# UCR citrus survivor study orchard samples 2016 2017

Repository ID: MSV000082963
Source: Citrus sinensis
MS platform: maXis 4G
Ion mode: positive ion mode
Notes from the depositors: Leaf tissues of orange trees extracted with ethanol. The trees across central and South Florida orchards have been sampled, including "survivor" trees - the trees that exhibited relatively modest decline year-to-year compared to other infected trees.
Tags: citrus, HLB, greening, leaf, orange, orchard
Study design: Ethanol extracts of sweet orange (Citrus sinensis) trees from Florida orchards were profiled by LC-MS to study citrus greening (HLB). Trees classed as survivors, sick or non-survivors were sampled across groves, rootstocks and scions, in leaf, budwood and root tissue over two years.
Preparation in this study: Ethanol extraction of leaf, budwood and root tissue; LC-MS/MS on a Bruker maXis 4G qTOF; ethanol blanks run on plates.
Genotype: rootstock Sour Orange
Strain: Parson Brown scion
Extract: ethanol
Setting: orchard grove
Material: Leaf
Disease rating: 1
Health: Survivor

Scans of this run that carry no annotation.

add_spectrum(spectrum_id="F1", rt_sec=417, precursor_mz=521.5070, mz_array=[104.106, 158.018, 184.073, 339.890, 390.862, 415.158, 435.842, 498.490, 499.008, 507.499], intensity_array=[47, 12, 100, 14, 14, 16, 16, 15, 12, 72])

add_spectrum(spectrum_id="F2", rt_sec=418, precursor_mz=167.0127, mz_array=[84.960, 100.990, 102.970, 120.083, 125.985, 143.997, 149.078, 161.967, 162.006, 162.995], intensity_array=[74, 10, 29, 13, 50, 100, 10, 10, 40, 11])

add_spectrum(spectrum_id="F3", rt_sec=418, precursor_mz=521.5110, mz_array=[104.107, 184.075, 368.875, 402.355, 405.859, 444.276, 459.336, 498.496, 502.340, 507.507], intensity_array=[60, 100, 8, 9, 8, 9, 8, 16, 9, 23])

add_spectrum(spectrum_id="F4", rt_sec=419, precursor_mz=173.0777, mz_array=[111.115, 122.021, 132.002, 148.979, 150.012, 168.027, 170.040], intensity_array=[6, 7, 7, 7, 100, 6, 6])

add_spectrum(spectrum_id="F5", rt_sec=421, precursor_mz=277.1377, mz_array=[197.804, 213.919, 215.941, 229.992, 234.954, 253.023, 254.953, 255.074, 257.971, 277.137], intensity_array=[12, 18, 20, 19, 39, 20, 17, 18, 23, 100])

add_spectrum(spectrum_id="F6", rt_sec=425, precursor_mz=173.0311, mz_array=[88.012, 90.903, 96.091, 125.983, 131.998, 135.920, 144.002, 150.014], intensity_array=[10, 11, 13, 9, 12, 11, 12, 100])

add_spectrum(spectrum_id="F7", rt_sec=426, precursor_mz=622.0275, mz_array=[214.999, 268.973, 424.074, 448.525, 456.000, 458.292, 477.979, 540.003, 590.797, 622.029], intensity_array=[7, 6, 7, 7, 10, 6, 7, 12, 6, 100])

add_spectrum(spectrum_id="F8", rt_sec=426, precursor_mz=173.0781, mz_array=[88.013, 130.009, 139.086, 149.009, 149.945, 150.014, 150.942, 151.008, 156.042, 173.080], intensity_array=[8, 9, 14, 8, 12, 100, 9, 10, 8, 18])

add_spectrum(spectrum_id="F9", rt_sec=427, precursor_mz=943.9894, mz_array=[300.903, 622.778, 623.742, 644.227, 668.710, 696.633, 746.992, 794.196, 853.563, 943.990], intensity_array=[14, 15, 17, 18, 13, 14, 16, 14, 14, 100])

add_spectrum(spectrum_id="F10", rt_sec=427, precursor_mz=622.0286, mz_array=[239.928, 337.128, 464.880, 473.759, 474.838, 475.996, 477.994, 530.734, 547.245, 622.025], intensity_array=[10, 10, 9, 8, 9, 15, 9, 8, 10, 100])

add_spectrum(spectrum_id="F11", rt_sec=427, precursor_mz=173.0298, mz_array=[90.902, 124.021, 124.975, 132.002, 149.940, 150.015, 151.935, 163.088, 165.086, 170.038], intensity_array=[7, 7, 11, 54, 16, 100, 8, 7, 6, 9])

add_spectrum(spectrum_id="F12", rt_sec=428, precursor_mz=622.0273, mz_array=[204.979, 308.882, 334.937, 389.842, 408.873, 466.826, 522.160, 551.777, 565.293, 622.029], intensity_array=[10, 9, 11, 10, 11, 11, 11, 10, 10, 100])

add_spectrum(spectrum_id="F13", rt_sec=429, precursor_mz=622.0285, mz_array=[287.947, 289.946, 342.391, 354.953, 436.078, 522.799, 526.083, 539.958, 600.837, 622.035], intensity_array=[22, 10, 10, 10, 11, 10, 10, 10, 11, 100])

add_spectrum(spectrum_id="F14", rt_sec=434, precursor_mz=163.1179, mz_array=[113.054, 120.060, 121.090, 136.087, 141.088, 144.012, 148.079, 149.072, 149.118, 163.116], intensity_array=[10, 4, 4, 4, 22, 5, 9, 5, 15, 100])

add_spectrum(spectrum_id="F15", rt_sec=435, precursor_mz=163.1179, mz_array=[120.075, 121.089, 134.099, 135.087, 141.086, 142.986, 148.076, 149.103, 149.121, 163.117], intensity_array=[2, 7, 1, 3, 6, 3, 3, 7, 12, 100])

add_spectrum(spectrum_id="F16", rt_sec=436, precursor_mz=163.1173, mz_array=[106.064, 121.086, 141.087, 142.992, 148.075, 148.092, 149.080, 149.103, 149.120, 163.117], intensity_array=[2, 3, 7, 2, 4, 2, 2, 8, 10, 100])

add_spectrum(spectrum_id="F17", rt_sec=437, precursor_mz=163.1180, mz_array=[96.990, 121.072, 133.976, 136.998, 141.084, 145.948, 149.101, 151.067, 151.991, 163.117], intensity_array=[5, 8, 5, 5, 15, 6, 23, 7, 6, 100])

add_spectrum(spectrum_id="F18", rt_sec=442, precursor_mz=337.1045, mz_array=[200.946, 217.936, 289.067, 298.931, 304.902, 308.899, 308.922, 314.658, 326.925, 337.107], intensity_array=[10, 8, 8, 9, 11, 7, 9, 9, 8, 100])

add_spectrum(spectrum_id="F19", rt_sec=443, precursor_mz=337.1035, mz_array=[105.034, 290.911, 294.865, 296.093, 296.834, 299.917, 306.895, 311.907, 314.928, 337.107], intensity_array=[8, 8, 6, 9, 6, 8, 8, 6, 11, 100])

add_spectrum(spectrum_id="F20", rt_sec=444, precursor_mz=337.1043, mz_array=[98.981, 269.906, 294.022, 297.041, 305.919, 307.893, 310.963, 312.919, 324.930, 337.106], intensity_array=[7, 9, 13, 12, 7, 10, 14, 8, 9, 100])

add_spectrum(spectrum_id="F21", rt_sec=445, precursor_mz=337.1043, mz_array=[81.069, 173.074, 194.920, 198.956, 231.105, 269.920, 308.903, 313.911, 332.824, 337.103], intensity_array=[10, 8, 10, 10, 10, 9, 10, 9, 12, 100])

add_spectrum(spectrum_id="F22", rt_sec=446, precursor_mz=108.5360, mz_array=[86.009, 87.001, 95.032, 96.010, 100.027], intensity_array=[22, 48, 15, 100, 22])

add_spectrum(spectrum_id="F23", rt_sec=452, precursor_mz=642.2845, mz_array=[528.219, 542.225, 548.062, 561.995, 568.238, 570.238, 585.284, 624.311, 639.794, 642.285], intensity_array=[13, 8, 4, 3, 5, 3, 4, 4, 3, 100])

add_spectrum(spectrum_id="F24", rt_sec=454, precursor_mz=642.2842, mz_array=[303.066, 351.827, 420.340, 529.164, 542.245, 568.249, 572.273, 585.269, 639.211, 642.289], intensity_array=[4, 5, 4, 4, 7, 5, 4, 4, 4, 100])

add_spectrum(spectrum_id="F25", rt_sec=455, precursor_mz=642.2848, mz_array=[432.988, 434.855, 528.211, 551.328, 568.246, 568.268, 592.206, 594.849, 623.409, 642.286], intensity_array=[6, 6, 7, 6, 7, 8, 6, 7, 8, 100])

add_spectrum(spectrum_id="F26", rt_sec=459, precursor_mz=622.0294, mz_array=[318.884, 388.349, 389.857, 413.974, 419.827, 515.367, 525.779, 581.782, 584.047, 622.029], intensity_array=[11, 12, 11, 12, 15, 15, 11, 11, 12, 100])

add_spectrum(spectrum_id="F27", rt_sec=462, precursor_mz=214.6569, mz_array=[140.097, 149.941, 151.981, 170.039, 171.102, 179.046, 187.122, 193.122, 196.060, 209.115], intensity_array=[100, 62, 49, 83, 51, 55, 68, 74, 54, 55])

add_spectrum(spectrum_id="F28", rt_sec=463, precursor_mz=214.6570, mz_array=[77.007, 84.963, 86.954, 137.056, 179.114, 182.084, 193.125, 201.140, 203.034, 209.171], intensity_array=[47, 43, 40, 38, 47, 38, 100, 48, 33, 48])

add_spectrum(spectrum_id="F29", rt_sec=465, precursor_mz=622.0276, mz_array=[245.938, 248.919, 396.095, 415.966, 419.194, 434.815, 435.323, 521.318, 606.134, 622.023], intensity_array=[15, 12, 11, 11, 10, 11, 11, 11, 11, 100])

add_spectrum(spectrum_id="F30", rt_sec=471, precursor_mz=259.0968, mz_array=[180.969, 191.055, 217.057, 229.049, 232.936, 235.878, 244.114, 252.948, 254.956, 259.099], intensity_array=[17, 12, 13, 25, 12, 15, 14, 14, 13, 100])

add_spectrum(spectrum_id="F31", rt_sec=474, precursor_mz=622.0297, mz_array=[292.004, 368.879, 416.959, 423.351, 460.383, 484.832, 496.988, 527.371, 543.548, 622.029], intensity_array=[11, 10, 12, 10, 13, 10, 12, 13, 11, 100])

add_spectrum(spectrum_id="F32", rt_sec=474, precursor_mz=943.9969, mz_array=[98.033, 289.033, 559.711, 652.682, 677.103, 732.048, 832.563, 857.302, 862.763, 943.995], intensity_array=[10, 10, 12, 10, 10, 9, 16, 11, 11, 100])

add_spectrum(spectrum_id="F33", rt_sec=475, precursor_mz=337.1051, mz_array=[98.985, 125.103, 279.868, 286.899, 296.336, 298.900, 299.072, 317.111, 326.200, 337.108], intensity_array=[13, 15, 12, 12, 14, 17, 12, 13, 16, 100])

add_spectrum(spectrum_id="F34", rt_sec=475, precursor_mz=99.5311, mz_array=[87.003, 90.947, 96.008, 97.011, 97.027], intensity_array=[100, 22, 25, 65, 66])

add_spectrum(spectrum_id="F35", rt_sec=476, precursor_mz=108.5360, mz_array=[87.004, 95.512, 97.514, 98.347, 98.511, 98.999], intensity_array=[8, 10, 28, 5, 100, 8])

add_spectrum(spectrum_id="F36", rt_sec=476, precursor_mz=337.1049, mz_array=[229.077, 240.899, 242.907, 272.864, 294.921, 301.361, 305.912, 309.240, 312.917, 337.103], intensity_array=[9, 10, 9, 13, 20, 9, 13, 9, 19, 100])

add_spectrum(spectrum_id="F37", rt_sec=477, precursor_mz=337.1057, mz_array=[81.071, 276.890, 308.894, 310.886, 312.944, 316.048, 324.888, 330.887, 330.924, 337.108], intensity_array=[8, 10, 13, 9, 10, 18, 15, 9, 10, 100])

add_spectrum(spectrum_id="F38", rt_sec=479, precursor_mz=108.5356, mz_array=[83.976, 87.003, 96.011, 98.012], intensity_array=[24, 19, 100, 34])

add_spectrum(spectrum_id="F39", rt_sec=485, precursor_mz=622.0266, mz_array=[353.963, 392.909, 460.229, 492.235, 525.609, 529.086, 544.036, 554.425, 618.772, 622.026], intensity_array=[8, 9, 8, 13, 7, 8, 7, 9, 9, 100])

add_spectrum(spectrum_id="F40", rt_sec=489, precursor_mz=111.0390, mz_array=[86.982, 87.005, 88.008, 88.023, 91.024, 96.009, 97.009, 101.010, 106.013, 109.019], intensity_array=[17, 42, 28, 100, 17, 58, 32, 16, 28, 40])

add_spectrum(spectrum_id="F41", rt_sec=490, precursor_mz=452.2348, mz_array=[243.086, 267.093, 285.101, 286.102, 290.901, 303.106, 324.111, 351.006, 385.853, 452.236], intensity_array=[6, 10, 48, 14, 7, 8, 14, 6, 6, 100])

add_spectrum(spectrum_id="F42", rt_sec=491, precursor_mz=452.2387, mz_array=[203.057, 243.085, 285.102, 286.103, 303.113, 313.276, 324.122, 359.867, 388.890, 452.237], intensity_array=[5, 7, 26, 5, 6, 8, 21, 5, 5, 100])

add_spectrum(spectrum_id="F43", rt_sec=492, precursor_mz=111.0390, mz_array=[86.978, 87.004, 88.022, 96.010, 97.011, 97.029, 98.009, 102.034, 105.013, 106.014], intensity_array=[15, 44, 73, 100, 26, 29, 23, 16, 15, 68])

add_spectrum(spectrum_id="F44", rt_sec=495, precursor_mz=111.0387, mz_array=[87.004, 88.023, 89.005, 90.007, 96.009, 97.027, 98.011, 99.013, 106.013, 111.040], intensity_array=[69, 62, 19, 21, 100, 63, 20, 50, 62, 19])

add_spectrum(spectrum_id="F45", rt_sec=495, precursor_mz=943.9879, mz_array=[227.125, 433.023, 433.984, 465.219, 491.184, 582.933, 624.676, 836.699, 843.485, 943.995], intensity_array=[13, 16, 12, 19, 12, 13, 16, 12, 16, 100])

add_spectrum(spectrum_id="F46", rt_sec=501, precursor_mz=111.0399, mz_array=[87.002, 88.003, 88.022, 96.008, 97.012, 97.028, 99.011, 100.032, 106.016, 109.020], intensity_array=[35, 33, 45, 90, 39, 37, 34, 53, 100, 33])

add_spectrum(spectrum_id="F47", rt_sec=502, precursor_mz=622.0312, mz_array=[295.939, 424.968, 429.835, 478.769, 516.146, 541.891, 556.662, 619.432, 620.436, 622.023], intensity_array=[16, 22, 17, 15, 17, 16, 17, 52, 29, 100])

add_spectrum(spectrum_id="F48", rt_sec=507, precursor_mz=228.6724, mz_array=[154.114, 163.084, 171.097, 175.040, 185.111, 190.847, 193.126, 196.051, 207.143, 214.159], intensity_array=[36, 11, 11, 10, 10, 7, 29, 8, 100, 8])

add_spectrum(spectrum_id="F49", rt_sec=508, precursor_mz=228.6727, mz_array=[140.096, 154.109, 156.085, 159.046, 190.967, 193.129, 195.769, 201.092, 207.144, 214.152], intensity_array=[18, 18, 5, 4, 4, 8, 5, 4, 100, 7])

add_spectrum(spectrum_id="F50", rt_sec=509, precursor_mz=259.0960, mz_array=[131.042, 201.052, 202.092, 203.875, 205.046, 217.050, 248.940, 252.949, 254.946, 259.099], intensity_array=[8, 8, 7, 7, 19, 13, 20, 32, 13, 100])

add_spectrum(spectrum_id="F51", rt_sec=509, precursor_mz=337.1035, mz_array=[187.071, 193.027, 273.232, 290.191, 298.996, 299.103, 312.909, 315.207, 335.228, 337.105], intensity_array=[10, 9, 11, 14, 11, 16, 10, 13, 13, 100])

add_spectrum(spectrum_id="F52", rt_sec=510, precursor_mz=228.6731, mz_array=[78.087, 154.112, 171.094, 187.035, 193.128, 207.144, 212.080, 213.056, 214.152, 221.152], intensity_array=[4, 29, 12, 3, 24, 100, 4, 4, 13, 5])

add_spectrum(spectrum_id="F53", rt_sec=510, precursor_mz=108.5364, mz_array=[96.010, 97.955, 98.013, 104.038, 105.014], intensity_array=[39, 52, 100, 45, 44])

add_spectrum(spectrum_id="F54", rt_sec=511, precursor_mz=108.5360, mz_array=[87.005, 96.010, 98.014, 104.033, 105.015], intensity_array=[85, 100, 19, 20, 31])

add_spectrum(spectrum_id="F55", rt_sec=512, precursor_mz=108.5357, mz_array=[87.002, 89.908, 95.031, 95.995, 96.010, 97.026, 97.986, 100.028, 105.016], intensity_array=[100, 18, 58, 36, 53, 25, 16, 23, 32])

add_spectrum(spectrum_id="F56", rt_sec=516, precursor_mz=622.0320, mz_array=[415.833, 447.236, 454.820, 521.457, 540.022, 545.224, 605.247, 619.286, 619.425, 622.031], intensity_array=[13, 12, 12, 14, 12, 20, 22, 16, 12, 100])

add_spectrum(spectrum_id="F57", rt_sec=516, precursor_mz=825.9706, mz_array=[435.003, 486.296, 572.986, 581.925, 645.785, 693.940, 747.986, 770.721, 774.155, 825.974], intensity_array=[8, 8, 7, 16, 7, 8, 7, 8, 7, 100])

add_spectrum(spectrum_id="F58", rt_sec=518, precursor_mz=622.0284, mz_array=[243.093, 359.860, 399.836, 499.307, 535.931, 558.036, 575.090, 589.977, 619.434, 622.028], intensity_array=[27, 17, 16, 16, 17, 17, 16, 17, 31, 100])

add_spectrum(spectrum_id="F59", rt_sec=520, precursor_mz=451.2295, mz_array=[107.047, 251.295, 255.091, 273.106, 283.089, 301.095, 323.099, 370.902, 401.035, 451.229], intensity_array=[11, 15, 11, 12, 21, 16, 14, 18, 11, 100])

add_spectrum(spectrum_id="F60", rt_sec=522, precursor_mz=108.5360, mz_array=[87.005, 92.950, 96.011, 98.015], intensity_array=[78, 34, 100, 52])

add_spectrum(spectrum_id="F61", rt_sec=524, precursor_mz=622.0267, mz_array=[265.177, 389.844, 440.376, 500.080, 527.214, 540.014, 548.798, 619.441, 620.444, 622.029], intensity_array=[12, 11, 13, 12, 12, 12, 11, 61, 37, 100])

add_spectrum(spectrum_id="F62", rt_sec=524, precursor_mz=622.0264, mz_array=[247.798, 274.926, 365.447, 398.853, 475.997, 540.000, 619.441, 620.362, 620.445, 622.027], intensity_array=[8, 12, 8, 8, 11, 9, 100, 9, 28, 81])

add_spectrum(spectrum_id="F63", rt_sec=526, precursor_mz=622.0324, mz_array=[289.950, 326.894, 413.978, 439.347, 480.812, 493.990, 509.536, 619.439, 620.449, 622.024], intensity_array=[8, 6, 9, 6, 7, 6, 7, 100, 32, 47])

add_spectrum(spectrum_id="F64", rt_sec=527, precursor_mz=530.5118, mz_array=[199.069, 328.205, 328.782, 385.371, 453.852, 464.303, 493.214, 493.410, 520.018, 526.450], intensity_array=[55, 100, 66, 58, 58, 55, 79, 62, 70, 68])

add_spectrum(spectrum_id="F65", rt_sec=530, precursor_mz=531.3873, mz_array=[259.119, 329.869, 329.895, 371.758, 446.830, 452.833, 492.308, 511.024, 519.720, 531.384], intensity_array=[7, 10, 8, 6, 6, 6, 9, 6, 7, 100])

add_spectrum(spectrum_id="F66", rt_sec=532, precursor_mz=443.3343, mz_array=[229.056, 245.192, 364.327, 367.331, 369.383, 395.199, 395.218, 403.174, 404.826, 443.330], intensity_array=[5, 5, 8, 6, 6, 6, 8, 6, 6, 100])

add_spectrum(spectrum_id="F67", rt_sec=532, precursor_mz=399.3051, mz_array=[84.994, 308.877, 309.911, 335.021, 352.879, 359.220, 360.863, 371.383, 373.143, 399.309], intensity_array=[7, 8, 7, 8, 9, 8, 11, 7, 9, 100])

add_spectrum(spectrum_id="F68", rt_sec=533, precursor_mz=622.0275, mz_array=[257.104, 339.033, 341.220, 344.423, 438.025, 455.155, 507.730, 523.169, 619.461, 622.028], intensity_array=[9, 10, 12, 12, 8, 16, 8, 11, 9, 100])

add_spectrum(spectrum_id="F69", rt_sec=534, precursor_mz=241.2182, mz_array=[99.121, 109.065, 125.135, 131.054, 150.971, 183.961, 188.045, 200.113, 200.947, 222.936], intensity_array=[69, 48, 52, 52, 50, 81, 67, 50, 57, 100])

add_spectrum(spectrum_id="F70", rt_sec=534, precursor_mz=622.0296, mz_array=[351.959, 389.870, 393.972, 496.809, 502.313, 531.556, 544.237, 553.406, 607.260, 622.034], intensity_array=[11, 15, 13, 11, 9, 11, 10, 9, 12, 100])

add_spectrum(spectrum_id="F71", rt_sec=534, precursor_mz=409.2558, mz_array=[169.043, 229.092, 299.892, 323.868, 339.879, 341.160, 382.056, 388.084, 388.895, 409.255], intensity_array=[23, 11, 12, 14, 12, 13, 15, 13, 17, 100])

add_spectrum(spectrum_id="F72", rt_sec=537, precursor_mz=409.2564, mz_array=[225.085, 240.971, 241.222, 303.185, 321.891, 358.167, 370.879, 382.877, 388.898, 409.257], intensity_array=[12, 12, 18, 16, 14, 16, 13, 13, 20, 100])

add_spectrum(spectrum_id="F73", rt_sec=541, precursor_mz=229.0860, mz_array=[121.972, 163.935, 169.044, 175.040, 178.835, 192.962, 197.096, 204.962, 211.075, 229.088], intensity_array=[6, 10, 9, 28, 7, 9, 10, 11, 10, 100])

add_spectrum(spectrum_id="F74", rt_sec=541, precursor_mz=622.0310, mz_array=[243.116, 303.181, 390.354, 393.971, 450.825, 452.783, 483.815, 496.156, 542.173, 622.026], intensity_array=[15, 10, 10, 10, 11, 11, 11, 11, 12, 100])

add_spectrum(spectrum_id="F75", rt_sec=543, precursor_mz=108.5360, mz_array=[80.941, 87.003, 95.015, 96.008, 97.010, 98.013], intensity_array=[23, 43, 16, 100, 23, 64])

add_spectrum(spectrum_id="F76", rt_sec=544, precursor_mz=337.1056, mz_array=[171.002, 233.054, 281.930, 291.894, 293.168, 297.886, 312.381, 321.041, 335.163, 337.103], intensity_array=[11, 9, 9, 8, 12, 10, 9, 8, 8, 100])

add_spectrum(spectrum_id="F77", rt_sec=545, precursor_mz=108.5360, mz_array=[86.006, 95.029, 97.031, 105.013, 106.017], intensity_array=[100, 34, 42, 31, 45])

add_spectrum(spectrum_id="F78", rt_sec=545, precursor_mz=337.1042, mz_array=[113.058, 205.075, 260.919, 274.015, 278.239, 291.877, 308.900, 310.867, 332.816, 337.104], intensity_array=[13, 11, 13, 12, 12, 11, 40, 11, 14, 100])

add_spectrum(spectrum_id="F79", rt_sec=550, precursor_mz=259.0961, mz_array=[90.980, 174.031, 201.946, 205.047, 229.053, 231.062, 234.936, 237.029, 252.950, 253.949], intensity_array=[36, 39, 39, 47, 46, 45, 45, 48, 100, 42])

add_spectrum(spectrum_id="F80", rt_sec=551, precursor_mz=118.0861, mz_array=[116.973, 118.061, 118.086, 118.121], intensity_array=[20, 13, 100, 14])

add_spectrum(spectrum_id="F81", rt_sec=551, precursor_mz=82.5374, mz_array=[76.515, 79.019], intensity_array=[70, 100])

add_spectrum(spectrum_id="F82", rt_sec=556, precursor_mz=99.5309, mz_array=[79.001, 87.003, 88.023, 89.020, 96.007, 97.011, 97.028, 98.008], intensity_array=[16, 37, 100, 18, 30, 55, 39, 18])

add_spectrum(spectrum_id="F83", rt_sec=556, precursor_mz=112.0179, mz_array=[88.007, 88.024, 97.008, 97.029, 98.007, 100.009, 101.008, 102.039, 106.014, 110.016], intensity_array=[23, 45, 78, 52, 100, 26, 29, 20, 40, 31])

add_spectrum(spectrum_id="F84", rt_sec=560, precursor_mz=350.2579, mz_array=[83.083, 185.050, 203.134, 223.050, 231.144, 313.278, 314.280, 331.217, 331.284, 350.258], intensity_array=[6, 7, 6, 18, 6, 26, 9, 39, 6, 100])

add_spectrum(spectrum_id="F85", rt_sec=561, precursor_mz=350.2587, mz_array=[112.002, 239.238, 310.238, 313.275, 331.220, 331.252, 332.226, 334.319, 348.167, 350.258], intensity_array=[9, 17, 9, 14, 24, 10, 11, 13, 10, 100])

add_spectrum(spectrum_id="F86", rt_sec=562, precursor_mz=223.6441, mz_array=[101.949, 162.005, 181.109, 182.992, 184.982, 188.133, 190.135, 199.141, 212.131, 221.147], intensity_array=[21, 21, 26, 21, 36, 48, 47, 100, 46, 22])

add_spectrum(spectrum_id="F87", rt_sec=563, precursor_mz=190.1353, mz_array=[97.073, 107.084, 146.037, 148.085, 149.084, 167.947, 170.124, 183.970, 186.026, 187.106], intensity_array=[85, 64, 100, 88, 88, 97, 79, 58, 85, 79])

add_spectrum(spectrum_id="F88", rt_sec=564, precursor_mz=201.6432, mz_array=[87.031, 131.955, 157.989, 170.130, 178.848, 179.128, 188.062, 188.135, 190.138, 191.149], intensity_array=[15, 16, 19, 16, 19, 50, 21, 100, 76, 16])

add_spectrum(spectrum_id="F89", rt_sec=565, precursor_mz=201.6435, mz_array=[95.052, 135.121, 161.072, 167.031, 167.083, 178.048, 179.128, 186.055, 188.127, 190.136], intensity_array=[21, 18, 18, 24, 16, 21, 100, 25, 73, 69])

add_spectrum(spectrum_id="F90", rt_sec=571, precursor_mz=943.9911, mz_array=[121.107, 313.144, 465.811, 524.777, 679.114, 711.190, 738.677, 826.595, 848.691, 943.983], intensity_array=[15, 9, 11, 12, 16, 12, 9, 10, 11, 100])

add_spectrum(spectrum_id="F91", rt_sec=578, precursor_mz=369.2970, mz_array=[140.064, 192.993, 239.927, 254.919, 303.935, 304.148, 337.870, 348.871, 354.075, 369.297], intensity_array=[10, 10, 10, 12, 11, 13, 10, 12, 11, 100])

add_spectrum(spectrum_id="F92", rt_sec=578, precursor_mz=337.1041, mz_array=[167.007, 252.858, 277.895, 282.004, 297.146, 303.899, 312.882, 325.404, 327.291, 337.100], intensity_array=[15, 11, 14, 10, 12, 11, 21, 16, 12, 100])

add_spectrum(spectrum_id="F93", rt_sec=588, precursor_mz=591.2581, mz_array=[407.842, 415.198, 430.860, 487.251, 488.273, 531.246, 532.242, 554.839, 589.315, 591.261], intensity_array=[4, 4, 4, 20, 5, 4, 7, 3, 7, 100])

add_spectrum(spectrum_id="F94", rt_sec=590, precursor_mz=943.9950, mz_array=[267.160, 313.266, 325.273, 392.841, 601.459, 724.877, 728.994, 763.929, 831.609, 838.510], intensity_array=[83, 73, 68, 90, 100, 71, 78, 98, 76, 83])

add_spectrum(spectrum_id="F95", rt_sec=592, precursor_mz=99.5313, mz_array=[87.003, 88.006, 88.021, 97.009, 97.033], intensity_array=[11, 23, 20, 100, 43])

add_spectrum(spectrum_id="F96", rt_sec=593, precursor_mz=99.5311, mz_array=[88.004, 88.022, 95.953, 97.011, 97.075, 98.015], intensity_array=[44, 50, 17, 100, 9, 38])

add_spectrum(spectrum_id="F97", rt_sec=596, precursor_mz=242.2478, mz_array=[85.101, 120.982, 128.135, 133.070, 154.934, 196.969, 219.082, 221.027, 240.111, 242.251], intensity_array=[7, 8, 9, 7, 7, 8, 10, 10, 10, 100])

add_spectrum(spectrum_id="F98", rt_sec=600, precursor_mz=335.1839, mz_array=[183.173, 185.011, 203.020, 221.024, 241.217, 242.223, 261.065, 312.197, 321.870, 335.183], intensity_array=[16, 21, 27, 18, 38, 13, 22, 12, 13, 100])

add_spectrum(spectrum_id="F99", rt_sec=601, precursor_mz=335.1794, mz_array=[120.893, 221.031, 239.042, 241.214, 245.136, 261.062, 279.074, 284.865, 332.392, 335.180], intensity_array=[8, 13, 7, 37, 11, 31, 21, 7, 7, 100])

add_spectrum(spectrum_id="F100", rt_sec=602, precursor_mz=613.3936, mz_array=[121.103, 177.119, 241.214, 373.203, 427.312, 429.338, 458.729, 511.951, 539.859, 613.396], intensity_array=[11, 13, 42, 12, 12, 14, 15, 13, 11, 100])

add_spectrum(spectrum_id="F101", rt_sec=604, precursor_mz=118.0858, mz_array=[76.931, 118.086], intensity_array=[4, 100])

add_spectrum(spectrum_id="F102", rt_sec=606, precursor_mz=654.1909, mz_array=[494.153, 495.155, 496.154, 506.118, 520.123, 594.169, 595.172, 596.173, 597.185, 654.191], intensity_array=[34, 13, 14, 14, 12, 100, 25, 35, 13, 60])

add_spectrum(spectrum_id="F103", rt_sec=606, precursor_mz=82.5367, mz_array=[76.515, 77.018, 79.018], intensity_array=[100, 36, 71])

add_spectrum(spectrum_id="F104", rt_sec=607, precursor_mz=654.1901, mz_array=[494.151, 496.148, 506.117, 520.132, 521.143, 594.169, 595.175, 596.169, 597.167, 654.188], intensity_array=[35, 15, 20, 13, 14, 100, 40, 33, 15, 96])

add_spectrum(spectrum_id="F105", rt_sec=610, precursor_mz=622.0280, mz_array=[99.078, 227.099, 233.177, 288.997, 365.233, 374.916, 487.291, 537.455, 588.537, 622.029], intensity_array=[11, 11, 11, 11, 20, 12, 12, 12, 11, 100])

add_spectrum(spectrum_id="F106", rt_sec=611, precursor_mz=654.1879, mz_array=[404.819, 479.126, 494.152, 496.153, 520.137, 568.276, 581.251, 594.164, 596.159, 654.190], intensity_array=[22, 20, 50, 23, 22, 24, 26, 100, 23, 61])

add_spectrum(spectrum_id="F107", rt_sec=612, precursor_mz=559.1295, mz_array=[179.000, 197.109, 266.995, 285.254, 336.049, 351.669, 371.109, 373.107, 452.458, 559.131], intensity_array=[7, 7, 10, 7, 7, 9, 10, 11, 8, 100])

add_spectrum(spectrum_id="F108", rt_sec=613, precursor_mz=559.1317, mz_array=[210.917, 225.058, 351.316, 373.105, 374.346, 417.817, 441.163, 532.947, 539.187, 559.133], intensity_array=[3, 4, 3, 5, 4, 3, 3, 4, 3, 100])

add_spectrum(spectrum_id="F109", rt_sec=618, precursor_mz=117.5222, mz_array=[76.933, 92.948, 94.942], intensity_array=[100, 48, 54])

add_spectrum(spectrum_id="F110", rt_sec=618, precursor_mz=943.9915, mz_array=[188.179, 245.137, 493.433, 614.600, 674.698, 689.366, 811.114, 837.650, 845.642, 943.983], intensity_array=[11, 11, 12, 14, 14, 14, 14, 12, 14, 100])

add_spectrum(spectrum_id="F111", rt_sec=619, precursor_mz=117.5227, mz_array=[74.938, 94.945], intensity_array=[100, 60])

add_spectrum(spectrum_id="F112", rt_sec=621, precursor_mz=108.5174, mz_array=[96.008, 98.005, 98.013, 106.015], intensity_array=[100, 45, 55, 59])

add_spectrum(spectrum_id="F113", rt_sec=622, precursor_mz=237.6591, mz_array=[85.101, 138.043, 149.013, 167.021, 203.925, 208.139, 217.151, 223.103, 226.153, 228.944], intensity_array=[26, 16, 40, 22, 13, 15, 14, 14, 100, 13])

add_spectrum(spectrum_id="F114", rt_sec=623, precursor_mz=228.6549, mz_array=[85.100, 95.089, 149.012, 167.024, 185.079, 186.977, 187.041, 211.073, 213.053, 226.145], intensity_array=[52, 48, 100, 58, 42, 58, 49, 65, 48, 49])

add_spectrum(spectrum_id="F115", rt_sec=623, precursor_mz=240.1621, mz_array=[85.099, 103.027, 131.001, 149.013, 149.164, 167.021, 189.042, 208.148, 217.147, 226.151], intensity_array=[9, 6, 16, 76, 6, 22, 6, 7, 73, 100])

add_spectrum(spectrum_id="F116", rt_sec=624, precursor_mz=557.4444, mz_array=[131.002, 223.049, 245.158, 341.236, 359.248, 378.290, 378.791, 379.292, 415.271, 557.445], intensity_array=[4, 9, 18, 9, 20, 100, 38, 16, 10, 29])

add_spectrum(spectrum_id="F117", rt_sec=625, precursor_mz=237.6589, mz_array=[85.102, 130.994, 149.014, 167.025, 169.072, 217.147, 223.900, 226.152, 226.838, 228.842], intensity_array=[10, 8, 22, 9, 7, 100, 9, 97, 14, 9])

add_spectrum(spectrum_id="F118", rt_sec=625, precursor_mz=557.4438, mz_array=[223.048, 245.160, 254.165, 341.236, 359.250, 378.291, 378.792, 379.292, 415.275, 557.443], intensity_array=[8, 18, 8, 9, 22, 100, 50, 16, 7, 39])
